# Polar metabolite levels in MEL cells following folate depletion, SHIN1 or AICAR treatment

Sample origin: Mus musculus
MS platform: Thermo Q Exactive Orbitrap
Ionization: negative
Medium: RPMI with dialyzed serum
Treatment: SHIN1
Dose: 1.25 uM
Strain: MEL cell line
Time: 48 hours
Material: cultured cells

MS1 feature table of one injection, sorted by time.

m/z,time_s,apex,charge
323.107,137,5.4e5,-
298.056,137,4.8e5,-
329.051,137,4.1e5,1
360.057,137,4.0e5,1
241.144,137,3.0e5,-
274.056,137,2.8e5,-
320.062,137,2.2e5,-
151.999,137,1.8e5,-
130.051,137,1.3e5,-
207.012,137,1.1e5,-
281.077,137,8.7e4,-
218.030,137,8.0e4,-
372.057,137,7.8e4,-
136.040,137,7.4e4,-
222.040,137,6.5e4,-
234.061,139,8.5e5,-
128.011,139,1.8e5,-
87.045,139,1.7e5,-
94.993,139,8.5e4,-
85.999,139,6.8e4,-
194.045,140,7.9e4,-
257.030,143,2.4e5,-
124.040,143,1.4e5,-
185.045,143,1.3e5,-
331.078,143,6.9e4,-
303.035,144,8.0e5,1
215.019,144,4.0e5,-
241.054,144,2.3e5,-
129.055,144,2.0e5,-
108.009,144,1.2e5,-
202.043,144,1.1e5,-
271.009,144,1.0e5,-
164.035,144,7.6e4,-
383.073,144,7.4e4,-
208.061,144,6.9e4,-
153.019,146,8.8e4,-
241.035,147,7.2e5,1
326.051,147,2.9e5,-
329.062,147,1.3e5,-
268.057,147,7.7e4,-
203.002,147,6.6e4,-
293.051,149,5.9e5,1
130.998,149,5.6e5,-
212.056,149,4.7e5,1
185.009,149,4.6e5,-
302.051,149,3.6e5,1
121.040,149,2.8e5,-
217.035,149,2.3e5,-
213.963,149,1.2e5,-
154.051,149,1.1e5,-
263.040,149,1.0e5,-
166.062,149,7.9e4,-
154.947,149,7.9e4,-
363.080,149,7.5e4,-
194.905,149,6.4e4,-
139.051,150,7.7e5,1
300.083,150,4.8e5,1
169.014,150,2.9e5,-
176.071,150,1.2e5,-
199.007,150,1.1e5,-
269.041,150,8.2e4,-
146.062,150,6.6e4,-
194.009,150,6.1e4,-
173.056,152,9.2e5,1
135.056,152,1.5e5,-
152.022,152,7.3e4,-
199.036,152,7.2e4,-
179.046,152,7.2e4,-
226.108,152,7.1e4,-
170.009,153,1.7e5,-
149.001,155,6.9e5,-
123.020,155,2.1e5,-
196.061,155,1.9e5,-
146.046,155,1.2e5,-
125.072,155,1.1e5,-
390.067,155,1.1e5,-
301.020,155,9.0e4,-
171.012,156,5.9e5,1
151.040,156,5.3e5,-
273.061,156,3.4e5,1
317.051,156,2.9e5,1
166.038,156,1.6e5,-
200.056,156,1.6e5,-
136.016,156,1.1e5,-
259.009,156,8.8e4,-
313.020,156,7.2e4,-
187.024,157,7.9e5,1
143.035,157,6.8e5,1
213.004,157,6.3e5,1
155.082,157,4.0e5,-
113.024,157,2.7e5,-
125.029,157,1.7e5,-
267.062,157,1.7e5,-
227.031,157,1.5e5,-
109.029,157,8.7e4,-
183.077,157,8.0e4,-
232.046,159,8.6e5,1
261.025,159,1.7e5,-
92.021,159,1.4e5,-
244.082,159,1.3e5,-
173.045,159,1.1e5,-
187.061,159,1.0e5,-
198.077,159,9.5e4,-
93.019,159,8.8e4,-
381.067,159,8.6e4,-
310.041,160,1.6e5,-
184.061,160,1.5e5,-
230.038,160,1.2e5,-
74.991,160,1.2e5,-
453.088,160,1.0e5,-
454.317,160,6.7e4,-
295.041,160,6.7e4,-
258.920,160,6.2e4,-
115.003,162,8.1e5,-
247.045,162,4.5e5,-
225.051,162,1.9e5,-
330.083,162,1.2e5,-
88.040,162,9.9e4,-
356.062,162,9.6e4,-
282.025,162,9.1e4,-
112.987,162,8.5e4,-
283.022,162,7.9e4,-
110.012,162,7.7e4,-
728.561,162,7.1e4,-
135.945,162,6.7e4,-
239.067,162,6.4e4,-
156.030,163,9.5e5,1
126.032,163,4.9e5,-
74.025,163,1.7e5,-
127.003,163,1.7e5,-
320.098,163,1.4e5,-
210.004,163,1.1e5,-
280.046,163,9.1e4,-
167.035,163,7.4e4,-
427.099,163,6.7e4,-
307.030,163,6.7e4,-
258.061,165,6.8e5,1
345.046,165,6.7e5,1
219.014,165,5.6e5,1
330.046,165,4.0e5,1
299.040,165,2.6e5,-
112.040,165,2.5e5,-
238.035,165,2.5e5,-
138.019,165,2.2e5,-
409.062,165,1.8e5,-
371.059,165,1.3e5,-
365.072,165,1.2e5,-
201.051,165,1.2e5,-
124.998,165,1.2e5,-
341.062,165,9.6e4,-
323.061,165,8.7e4,-
397.099,165,8.2e4,-
371.073,165,7.2e4,-
195.113,165,6.3e4,-
83.014,166,4.1e5,-
346.041,166,3.9e5,-
301.056,166,3.5e5,-
406.099,166,2.4e5,-
170.046,166,2.3e5,-
224.020,166,1.9e5,-
227.019,166,1.6e5,-
139.999,166,1.0e5,-
249.022,166,9.4e4,-
136.004,166,8.0e4,-
118.998,166,7.6e4,-
191.056,166,6.6e4,-
261.061,166,6.6e4,-
80.012,166,6.5e4,-
272.041,167,4.0e5,-
154.998,167,2.8e5,-
168.041,167,8.4e4,-
158.082,167,7.2e4,-
439.073,167,6.2e4,-
211.072,169,1.6e5,-
133.050,169,1.1e5,-
397.125,169,6.4e4,-
253.046,170,8.6e5,1
271.057,170,2.6e5,-
226.072,170,2.0e5,-
349.077,170,1.4e5,-
327.046,170,1.2e5,-
171.066,170,7.6e4,-
208.061,170,6.4e4,-
332.062,172,8.5e5,-
214.035,172,6.4e5,1
102.019,172,2.8e5,-
109.040,172,2.2e5,-
111.020,172,1.8e5,-
207.051,172,1.8e5,-
214.072,172,1.2e5,-
448.091,172,9.2e4,-
394.062,172,8.2e4,-
357.046,172,7.2e4,-
385.089,172,6.9e4,-
317.015,172,6.5e4,-
366.068,173,7.3e5,1
959.023,173,1.9e5,1
410.094,173,1.3e5,-
342.046,173,9.3e4,-
384.078,173,8.6e4,-
